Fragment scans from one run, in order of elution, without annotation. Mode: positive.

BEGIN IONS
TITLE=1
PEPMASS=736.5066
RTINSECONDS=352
87.0458 191
89.0546 170
89.0615 999
101.0618 88
103.0775 123
133.0760 83
133.0889 552
147.1049 131
177.1165 108
244.1353 169
END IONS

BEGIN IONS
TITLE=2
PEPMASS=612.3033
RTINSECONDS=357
171.1508 47
183.1510 50
227.1203 242
255.1155 999
283.1110 630
380.1653 245
END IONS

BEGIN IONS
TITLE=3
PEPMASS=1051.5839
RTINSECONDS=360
120.0804 143
197.1646 129
217.1333 147
342.1810 275
427.2719 148
455.2655 366
472.2922 145
583.3244 999
807.4740 167
827.4296 814
END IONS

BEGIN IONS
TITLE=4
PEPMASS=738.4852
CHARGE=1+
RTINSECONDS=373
87.0452 242
89.0609 999
101.0610 74
131.0722 55
133.0879 606
147.1039 45
177.1150 102
END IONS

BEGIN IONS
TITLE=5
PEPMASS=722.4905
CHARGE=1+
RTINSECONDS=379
87.0454 190
89.0610 999
101.0613 122
103.0770 126
133.0881 588
147.1040 175
177.1154 74
191.1313 69
END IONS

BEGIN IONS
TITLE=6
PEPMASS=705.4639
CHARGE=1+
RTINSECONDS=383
87.0453 143
89.0610 999
133.0881 493
375.2449 297
447.2313 114
464.2576 145
564.5187 781
591.3124 96
616.3445 241
688.3290 165
END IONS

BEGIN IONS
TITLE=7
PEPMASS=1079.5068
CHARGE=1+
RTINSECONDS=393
251.1369 59
305.0902 47
323.1006 45
420.1541 106
438.1645 171
533.2369 235
551.2476 999
END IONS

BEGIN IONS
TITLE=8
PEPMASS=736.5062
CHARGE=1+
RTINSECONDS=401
87.0453 234
89.0610 999
90.0644 107
101.0612 188
103.0405 105
103.0769 196
133.0881 455
134.0916 81
147.1039 170
191.1311 59
END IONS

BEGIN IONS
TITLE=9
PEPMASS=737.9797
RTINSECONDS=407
87.0454 223
89.0611 999
90.0645 81
101.0613 69
103.0769 71
133.0882 516
134.0915 54
147.1040 77
177.1154 108
255.1178 42
END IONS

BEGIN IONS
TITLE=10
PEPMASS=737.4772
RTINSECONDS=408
87.0453 210
89.0610 999
90.0644 61
101.0612 79
103.0769 82
133.0881 561
134.0915 48
147.1040 89
177.1153 107
END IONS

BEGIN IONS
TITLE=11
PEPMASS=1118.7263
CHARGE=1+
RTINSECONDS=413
117.0914 42
131.0710 85
133.0868 999
147.1027 55
175.0981 72
177.1136 224
221.1408 54
1118.7288 142
END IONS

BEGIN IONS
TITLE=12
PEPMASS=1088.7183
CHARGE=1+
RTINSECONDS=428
103.0759 50
129.0919 61
131.0713 65
133.0868 999
147.1026 116
175.0979 48
177.1136 204
191.1293 66
221.1408 52
1088.7256 169
END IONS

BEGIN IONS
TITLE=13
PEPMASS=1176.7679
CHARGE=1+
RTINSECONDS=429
129.0918 69
131.0713 72
133.0869 999
147.1028 97
175.0979 47
177.1137 238
191.1293 83
221.1410 55
235.1566 44
1176.7791 219
END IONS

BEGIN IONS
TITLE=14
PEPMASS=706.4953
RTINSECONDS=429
83.0503 72
87.0453 230
89.0610 999
101.0612 311
103.0769 315
133.0881 424
147.1040 267
191.1311 63
205.1473 89
565.5209 117
END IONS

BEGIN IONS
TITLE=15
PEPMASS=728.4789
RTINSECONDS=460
87.0453 281
89.0610 999
90.0644 45
101.0613 78
103.0769 42
129.0931 53
133.0881 554
147.1041 44
177.1153 150
560.3389 42
END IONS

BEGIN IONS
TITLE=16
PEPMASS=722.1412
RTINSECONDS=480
87.0453 346
89.0610 999
90.0644 62
101.0612 91
102.0691 88
117.0928 59
129.0931 59
133.0881 596
134.0915 50
177.1153 173
END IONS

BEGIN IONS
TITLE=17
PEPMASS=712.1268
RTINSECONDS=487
87.0455 414
89.0612 999
90.0645 59
101.0614 120
102.0692 120
103.0407 219
117.0930 67
124.0828 66
133.0883 590
177.1155 177
END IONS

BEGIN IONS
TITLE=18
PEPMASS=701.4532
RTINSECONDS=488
87.0454 344
89.0610 999
101.0613 76
102.0691 98
117.0928 56
124.0826 65
129.0932 55
131.0725 49
133.0881 519
177.1153 169
END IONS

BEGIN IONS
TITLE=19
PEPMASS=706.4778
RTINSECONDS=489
87.0453 308
89.0610 999
101.0612 130
103.0405 103
103.0769 84
129.0930 63
133.0881 548
147.1040 102
177.1153 140
191.1311 62
END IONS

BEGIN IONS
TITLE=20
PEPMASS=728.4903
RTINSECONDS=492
87.0453 312
87.0635 45
89.0610 999
101.0612 131
103.0769 70
129.0931 77
133.0881 571
147.1040 83
177.1153 141
191.1312 71
END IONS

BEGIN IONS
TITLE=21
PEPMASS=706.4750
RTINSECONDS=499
87.0453 307
89.0610 999
101.0612 113
102.0691 68
103.0770 48
117.0928 47
129.0930 61
133.0880 600
147.1039 51
177.1153 160
END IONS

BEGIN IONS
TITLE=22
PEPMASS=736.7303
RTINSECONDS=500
87.0453 371
89.0610 999
101.0613 98
102.0691 89
103.0405 60
117.0926 62
129.0932 53
133.0881 624
134.0914 57
177.1152 199
END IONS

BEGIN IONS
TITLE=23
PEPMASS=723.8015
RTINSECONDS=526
87.0453 365
89.0610 999
101.0612 132
102.0691 74
117.0928 53
129.0930 54
133.0881 558
147.1041 57
177.1152 109
END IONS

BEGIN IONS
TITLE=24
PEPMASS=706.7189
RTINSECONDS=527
87.0391 57
87.0459 349
89.0547 161
89.0616 999
101.0619 127
102.0697 85
129.0939 80
133.0763 81
133.0889 596
177.1165 187
END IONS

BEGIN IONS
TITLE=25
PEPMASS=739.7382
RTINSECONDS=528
85.0660 51
87.0453 357
89.0610 999
101.0612 110
102.0691 92
117.0928 55
124.0826 62
129.0931 67
133.0881 571
177.1154 180
END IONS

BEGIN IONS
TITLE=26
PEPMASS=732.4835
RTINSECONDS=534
87.0453 374
89.0609 999
101.0611 156
102.0689 75
117.0926 64
129.0930 77
133.0880 559
147.1039 67
177.1151 177
591.5462 60
END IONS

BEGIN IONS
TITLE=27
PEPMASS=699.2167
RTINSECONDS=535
85.0660 65
87.0453 377
87.0635 64
89.0610 999
101.0612 140
102.0691 86
129.0930 78
133.0881 547
147.1039 59
177.1153 166
END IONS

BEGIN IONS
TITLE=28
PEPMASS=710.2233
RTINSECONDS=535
85.0660 68
87.0453 370
89.0610 999
101.0612 152
102.0690 98
129.0930 93
133.0881 618
147.1039 65
177.1153 199
191.1310 65
END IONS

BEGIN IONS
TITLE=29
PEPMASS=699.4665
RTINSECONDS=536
85.0660 56
87.0453 364
87.0635 53
89.0610 999
90.0644 53
101.0613 139
102.0691 92
129.0931 63
133.0881 554
177.1154 171
END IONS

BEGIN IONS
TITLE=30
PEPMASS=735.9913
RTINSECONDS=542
87.0453 366
89.0610 999
101.0612 162
102.0691 61
103.0769 67
129.0930 92
133.0880 560
147.1039 77
177.1152 154
191.1312 61
END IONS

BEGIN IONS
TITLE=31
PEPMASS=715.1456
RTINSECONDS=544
85.0660 64
87.0453 378
89.0610 999
101.0612 174
102.0691 65
129.0930 102
133.0881 575
147.1040 88
177.1153 168
191.1313 61
END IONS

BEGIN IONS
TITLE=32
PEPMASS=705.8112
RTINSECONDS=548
85.0660 68
87.0453 338
89.0610 999
101.0612 183
102.0691 89
103.0769 67
129.0930 91
133.0880 543
147.1040 83
177.1152 161
END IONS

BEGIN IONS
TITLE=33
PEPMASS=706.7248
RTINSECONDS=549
85.0660 67
87.0453 366
89.0610 999
101.0612 150
102.0690 70
103.0769 77
129.0930 90
133.0880 538
147.1040 90
177.1152 171
END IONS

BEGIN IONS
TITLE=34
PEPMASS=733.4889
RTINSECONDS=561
85.0659 58
87.0453 341
89.0610 999
101.0612 185
103.0769 96
129.0930 83
133.0881 500
147.1040 94
177.1153 117
592.5502 113
END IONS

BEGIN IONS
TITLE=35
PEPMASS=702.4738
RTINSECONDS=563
87.0459 370
89.0547 164
89.0616 999
101.0618 194
103.0775 87
129.0939 84
133.0889 514
147.1049 101
177.1163 157
191.1324 75
END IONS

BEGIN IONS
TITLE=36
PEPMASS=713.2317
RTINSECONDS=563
87.0455 359
89.0612 999
101.0615 175
102.0693 70
103.0771 78
129.0933 85
133.0883 574
147.1043 92
177.1156 166
191.1315 64
END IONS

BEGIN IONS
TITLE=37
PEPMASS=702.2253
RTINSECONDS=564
85.0661 64
87.0454 342
89.0611 999
101.0613 175
103.0770 83
129.0931 92
133.0882 538
147.1040 101
177.1154 175
191.1312 74
END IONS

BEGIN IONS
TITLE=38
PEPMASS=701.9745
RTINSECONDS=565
87.0453 353
89.0610 999
101.0612 189
102.0691 72
103.0769 84
129.0931 99
133.0881 506
147.1039 104
177.1153 165
191.1313 77
END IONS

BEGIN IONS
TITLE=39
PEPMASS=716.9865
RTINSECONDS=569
85.0660 76
87.0453 347
87.0635 66
89.0610 999
101.0612 205
103.0769 87
129.0931 89
133.0881 579
147.1040 104
177.1153 163
END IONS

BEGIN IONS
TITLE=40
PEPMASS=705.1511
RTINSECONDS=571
87.0453 372
89.0610 999
101.0612 215
103.0769 113
129.0930 100
133.0881 537
147.1040 159
177.1154 152
191.1311 87
564.5184 203
END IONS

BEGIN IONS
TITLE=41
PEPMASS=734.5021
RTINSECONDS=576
87.0453 388
89.0609 999
101.0612 252
103.0768 128
117.0927 379
129.0929 111
133.0880 597
147.1039 122
175.1359 122
177.1152 163
END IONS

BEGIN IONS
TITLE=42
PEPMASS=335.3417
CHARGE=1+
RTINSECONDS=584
59.0686 281
91.0544 697
92.0577 999
93.0611 380
241.2722 113
242.2758 289
243.2791 188
335.3415 623
END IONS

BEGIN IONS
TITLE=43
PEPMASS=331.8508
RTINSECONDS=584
91.0542 999
240.2689 416
END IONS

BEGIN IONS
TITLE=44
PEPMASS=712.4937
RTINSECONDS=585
87.0454 152
89.0610 458
91.0556 114
133.0881 314
177.1154 152
241.2766 72
332.3378 374
333.3411 999
334.3446 792
335.3478 240
END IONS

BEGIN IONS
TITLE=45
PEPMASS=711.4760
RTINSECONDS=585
87.0453 41
89.0610 89
91.0556 105
240.2735 57
241.2762 68
332.3376 561
333.2920 46
333.3408 999
334.3445 461
END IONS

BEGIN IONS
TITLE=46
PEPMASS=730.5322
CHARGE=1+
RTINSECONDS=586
87.0458 338
89.0616 747
97.0669 403
115.0779 999
117.0936 260
132.1048 298
133.0887 358
176.1327 261
220.1600 220
264.1876 185
END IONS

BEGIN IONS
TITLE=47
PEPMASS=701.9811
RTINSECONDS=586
87.0459 301
89.0546 162
89.0616 999
101.0619 170
103.0776 90
129.0938 86
132.1049 85
133.0889 490
147.1048 90
177.1164 167
END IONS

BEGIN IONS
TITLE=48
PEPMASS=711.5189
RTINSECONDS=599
85.1024 278
87.0453 417
89.0610 999
132.1040 369
133.0880 617
176.1312 630
177.1154 360
220.1585 546
264.1858 324
308.2130 229
END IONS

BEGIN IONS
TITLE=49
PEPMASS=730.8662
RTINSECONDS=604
85.1024 451
87.0453 397
89.0609 699
114.0931 332
132.1040 569
133.0878 326
176.1311 999
220.1584 911
264.1855 578
308.2133 319
END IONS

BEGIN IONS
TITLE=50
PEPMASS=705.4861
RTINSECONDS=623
81.0710 105
87.0453 215
89.0610 631
95.0869 116
102.0691 122
133.0881 466
155.1017 101
177.1153 271
221.1425 130
564.5187 999
END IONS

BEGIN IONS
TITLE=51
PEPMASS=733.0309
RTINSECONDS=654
87.0453 207
89.0610 999
101.0612 109
103.0769 120
117.0928 93
133.0881 503
147.1040 110
177.1154 118
591.5469 315
592.5503 132
END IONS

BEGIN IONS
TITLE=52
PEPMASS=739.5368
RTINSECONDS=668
87.0459 232
89.0546 166
89.0616 999
101.0619 165
103.0775 178
117.0936 132
133.0889 487
147.1050 161
173.1578 161
177.1164 195
END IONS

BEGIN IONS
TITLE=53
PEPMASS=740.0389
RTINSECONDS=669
87.0454 211
89.0611 999
101.0613 130
103.0769 157
115.1135 92
117.0929 148
133.0882 496
147.1041 113
173.1568 141
177.1155 184
END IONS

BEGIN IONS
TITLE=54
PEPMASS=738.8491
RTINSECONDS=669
87.0453 343
89.0609 999
102.0691 128
103.0769 118
117.0927 150
124.0826 92
133.0880 627
177.1151 360
199.1289 127
221.1425 193
END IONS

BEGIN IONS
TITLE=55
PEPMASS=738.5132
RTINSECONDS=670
87.0453 343
89.0609 755
102.0690 95
103.0770 108
117.0926 150
133.0880 580
177.1151 250
221.1425 105
549.5008 81
738.5190 999
END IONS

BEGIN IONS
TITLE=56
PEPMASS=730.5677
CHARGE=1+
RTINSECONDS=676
87.0453 281
89.0610 966
90.0643 113
101.0612 87
103.0404 999
117.0928 135
133.0880 507
134.0913 103
177.1154 114
191.0947 104
END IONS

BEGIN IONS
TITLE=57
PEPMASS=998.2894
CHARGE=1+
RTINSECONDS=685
149.0449 153
268.9787 131
281.0515 202
285.0099 399
299.0619 429
341.0179 183
355.0694 999
359.0280 515
371.1010 273
429.0883 309
END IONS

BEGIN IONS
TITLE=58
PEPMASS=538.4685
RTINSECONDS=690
254.2478 40
281.2957 300
282.2800 786
283.2829 999
299.3063 279
300.3095 342
311.3143 46
END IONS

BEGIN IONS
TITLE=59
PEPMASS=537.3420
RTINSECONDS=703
165.0886 48
253.1411 84
281.2956 324
282.2793 999
299.3061 303
395.2407 118
END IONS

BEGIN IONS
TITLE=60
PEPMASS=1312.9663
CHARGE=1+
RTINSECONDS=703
117.0917 999
157.1234 87
175.1344 711
203.9892 74
233.1770 551
291.2189 159
559.5388 92
830.7401 90
1073.4626 105
1312.9712 335
END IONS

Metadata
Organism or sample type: Escherichia coli
Instrument: Orbitrap ID-X
Method: Orbitrap ID-X LC-MS/MS
Extract: XAD resin
Title: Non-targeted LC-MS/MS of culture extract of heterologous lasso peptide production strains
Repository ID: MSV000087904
